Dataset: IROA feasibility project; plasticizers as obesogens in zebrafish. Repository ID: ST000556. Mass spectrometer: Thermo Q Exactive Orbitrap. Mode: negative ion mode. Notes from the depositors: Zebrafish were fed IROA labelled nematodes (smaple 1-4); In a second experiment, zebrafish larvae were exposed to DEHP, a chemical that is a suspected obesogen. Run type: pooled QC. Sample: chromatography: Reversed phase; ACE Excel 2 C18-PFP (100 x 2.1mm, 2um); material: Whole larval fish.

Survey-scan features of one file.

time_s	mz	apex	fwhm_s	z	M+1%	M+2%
73	87.008	4.6e6	4	1	4	57
73	157.011	8.6e5	8	-	-	-
73	103.004	4.8e5	4	-	-	-
73	189.033	4.9e5	1	-	-	-
73	72.992	4.7e5	21	-	-	-
73	85.004	5.6e5	47	-	-	-
74	100.004	6.4e5	29	-	-	-
76	133.050	8.8e5	3	1	7	-
76	187.072	4.6e5	3	1	10	-
81	111.020	5.7e5	3	1	5	-
81	133.050	4.9e5	4	1	7	-
83	148.044	2.0e6	3	1	5	4
84	243.061	2.0e6	3	1	10	2
90	147.030	1.9e6	3	1	6	1
95	129.019	4.0e6	5	1	6	1
96	173.986	1.0e6	3	1	6	5
100	174.956	6.5e5	28	-	-	-
104	196.022	5.3e5	3	-	-	-
105	257.078	4.7e5	2	1	13	-
105	128.035	2.9e7	3	1	6	1
106	278.998	1.6e6	6	-	-	-
107	167.021	7.9e7	4	1	5	1
107	357.032	2.1e6	4	-	-	-
107	229.022	9.7e5	3	1	8	-
107	168.017	9.7e5	4	-	-	-
108	335.048	4.3e7	3	1	12	2
108	257.016	6.9e6	5	1	8	2
108	166.013	2.5e6	4	-	-	-
110	191.020	6.7e6	4	1	7	2
111	197.039	7.2e5	4	-	-	-
117	153.067	1.8e6	3	1	8	-
119	135.031	8.5e6	3	1	6	-
120	117.019	8.5e5	4	1	5	-
124	171.028	6.8e5	4	1	6	-
125	103.040	7.3e6	4	1	4	1
131	130.051	1.4e6	4	1	6	-
131	130.087	1.1e6	4	1	7	-
131	147.030	9.6e5	3	1	6	1
134	121.033	4.6e5	4	-	-	-
135	117.019	7.2e6	4	1	5	1
137	103.040	1.4e7	4	1	5	1
137	171.028	5.8e5	5	1	6	-
138	89.991	6.7e5	72	-	-	-
147	151.026	2.4e6	4	1	6	-
148	189.040	1.5e6	3	1	9	2
148	130.087	1.7e6	5	1	7	-
149	220.939	6.2e5	12	1	7	4
153	188.002	5.5e5	3	1	6	6
166	243.061	1.5e6	4	1	10	2
166	289.067	9.0e5	4	1	12	3
166	333.056	7.6e5	4	-	-	-
171	89.024	5.1e5	7	-	-	-
180	89.024	5.1e5	3	-	-	-
184	89.024	4.7e5	2	-	-	-
190	167.021	6.0e5	4	-	-	-
191	197.031	1.1e6	4	-	-	-
202	116.983	3.6e6	292	1	4	-
202	200.965	1.5e6	262	-	-	-
202	110.970	8.0e5	259	-	-	-
202	383.123	5.9e5	5	-	-	-
202	180.066	6.1e6	5	1	10	1
202	248.054	5.5e5	7	-	-	-
216	147.066	1.7e6	5	-	-	-
241	117.056	8.6e5	5	1	5	-
270	161.987	6.9e5	6	-	-	-
278	131.035	8.3e5	6	-	-	-
286	89.991	7.0e5	227	-	-	-
355	117.056	6.6e6	5	1	6	1
371	85.004	5.7e5	35	-	-	-
372	181.036	6.4e5	3	1	6	-
375	170.092	9.0e5	3	1	3	-
375	232.059	1.1e6	5	1	13	-
375	100.004	8.1e5	60	1	4	1
375	72.992	5.9e5	53	-	-	-
375	220.939	5.4e5	6	-	-	-
375	164.072	1.2e7	4	1	10	-
376	187.061	1.7e6	2	1	10	1
377	85.004	5.4e5	75	-	-	-
380	326.088	1.2e6	2	1	15	3
383	165.042	1.1e6	2	1	6	-
389	188.987	5.6e6	4	1	7	5
390	88.003	7.1e5	98	-	-	-
394	165.042	1.1e6	2	1	7	-
397	218.104	8.2e5	2	1	10	2
401	261.135	1.9e6	4	1	14	2
401	175.061	1.2e6	4	1	8	1
401	129.056	7.5e6	4	1	7	1
408	175.097	5.9e5	2	1	10	-
410	157.051	5.7e6	2	1	7	1
410	113.061	1.7e6	2	1	6	-
410	225.038	6.4e5	2	1	9	2
412	230.013	3.6e6	2	1	9	4
416	201.077	2.5e6	2	1	11	1
417	172.991	2.1e7	3	1	6	4
418	189.077	7.1e5	2	1	9	-
419	158.082	7.9e5	2	1	9	-
421	204.981	4.6e5	2	1	7	4
422	145.051	4.0e6	2	1	7	1
424	201.077	2.3e6	3	1	10	1
425	83.024	4.8e5	77	1	5	-
426	158.082	9.8e5	2	1	8	-
428	201.077	4.1e6	2	1	10	1
433	181.992	1.3e6	2	1	7	4
434	195.052	1.1e6	2	1	8	1
438	129.056	1.4e7	4	1	7	1
438	261.135	1.8e6	3	1	13	2
438	175.061	1.2e6	5	1	7	1
438	197.043	6.5e5	4	1	7	2
438	189.113	7.4e5	2	1	10	-
442	189.113	8.2e5	2	1	11	1
443	179.057	6.2e6	2	1	7	1
445	194.046	7.0e5	2	1	11	1
447	215.092	1.4e6	2	1	11	1
448	189.077	4.7e6	2	1	9	1
448	181.050	4.2e6	2	1	10	1
450	218.997	1.4e6	2	1	8	4
450	215.092	5.0e5	2	1	11	-
450	203.092	2.6e7	2	1	10	1
450	225.075	1.9e6	2	1	11	1
453	174.956	1.7e6	79	-	-	-
455	131.071	1.9e6	2	1	7	1
456	189.077	2.7e6	2	1	8	1
456	203.001	1.7e6	3	1	7	4
458	224.057	8.4e5	1	1	10	-
458	206.101	1.0e7	2	1	17	-
458	432.173	5.5e5	2	1	34	8
458	274.089	4.7e5	3	-	-	-
459	407.173	2.7e6	2	1	27	5
459	213.116	1.9e6	2	-	-	-
459	410.190	1.7e6	2	1	28	6
459	440.191	1.2e6	2	1	15	-
459	429.155	9.4e5	2	1	27	6
459	421.227	9.3e5	2	1	24	4
459	203.082	3.8e7	2	1	11	1
459	214.119	2.2e7	2	1	0	-
459	418.209	3.4e6	2	1	13	-
459	271.069	1.6e6	3	-	-	-
459	429.245	9.5e5	2	-	-	-
459	282.107	9.2e5	3	-	-	-
460	305.033	4.8e5	1	1	13	7
460	188.035	6.9e5	2	1	11	-
462	171.066	1.7e7	2	1	9	1
462	127.077	3.6e6	2	1	7	-
462	239.054	1.3e6	2	1	10	-
462	212.003	4.7e5	2	1	9	5
465	187.097	9.1e5	2	1	9	-
466	189.114	5.6e5	2	1	11	-
468	294.102	5.3e5	2	1	13	5
468	131.071	1.6e6	3	1	7	1
468	233.103	1.1e6	2	1	11	2
471	159.066	1.1e7	2	1	7	1
471	181.048	9.4e5	2	1	7	1
475	229.107	5.6e6	2	1	12	2
475	315.193	8.6e5	2	1	17	2
476	178.050	2.5e7	2	1	10	1
476	246.037	1.3e6	2	1	11	2
476	134.061	5.7e5	2	1	7	-
477	263.103	7.7e6	2	1	14	2
477	331.090	4.6e5	2	1	16	2
479	217.108	1.3e6	2	1	12	1
479	131.071	2.9e6	2	1	7	1
479	203.092	7.1e6	2	1	10	1
479	271.080	4.9e5	2	1	10	-
479	212.003	2.9e7	2	1	9	4
479	186.056	8.8e5	2	1	13	-
479	446.993	6.2e5	2	1	20	11
479	245.129	4.5e5	2	1	18	-
480	279.989	1.0e6	3	1	10	4
483	172.097	5.5e5	2	1	10	-
485	131.071	8.7e5	3	1	7	-
486	203.092	4.8e6	2	1	10	1
486	168.989	1.8e6	3	1	4	-
486	212.979	1.2e6	3	1	5	1
486	158.082	5.8e5	2	1	8	-
486	185.082	1.7e7	2	1	10	1
486	253.070	1.1e6	2	1	10	2
487	218.101	6.3e5	2	1	14	1
488	215.082	2.2e6	2	1	12	1
488	226.119	1.5e6	2	1	1	1
488	247.119	4.9e5	2	1	13	2
488	139.076	5.2e5	2	1	14	-
488	183.066	4.9e5	2	1	12	-
490	203.001	5.8e5	2	1	8	5
491	240.981	5.1e5	2	1	11	4
491	165.019	6.8e5	2	1	9	-
492	187.006	1.4e6	2	1	7	5
493	139.076	7.8e5	2	1	12	-
494	183.066	1.2e6	5	1	10	1
494	172.097	1.1e6	2	1	8	1
495	186.113	5.4e5	2	1	10	-
497	203.001	4.4e6	3	1	8	4
498	203.092	1.8e6	2	1	10	2
499	230.013	7.0e5	2	1	9	4
499	212.003	8.1e5	2	1	9	4
503	174.956	2.3e6	44	-	-	-
504	195.810	4.6e5	2	-	-	-
505	107.049	4.4e6	2	1	9	-
505	79.956	2.1e6	2	-	-	-
505	375.021	1.6e6	2	1	18	6
505	187.007	3.5e8	2	1	8	5
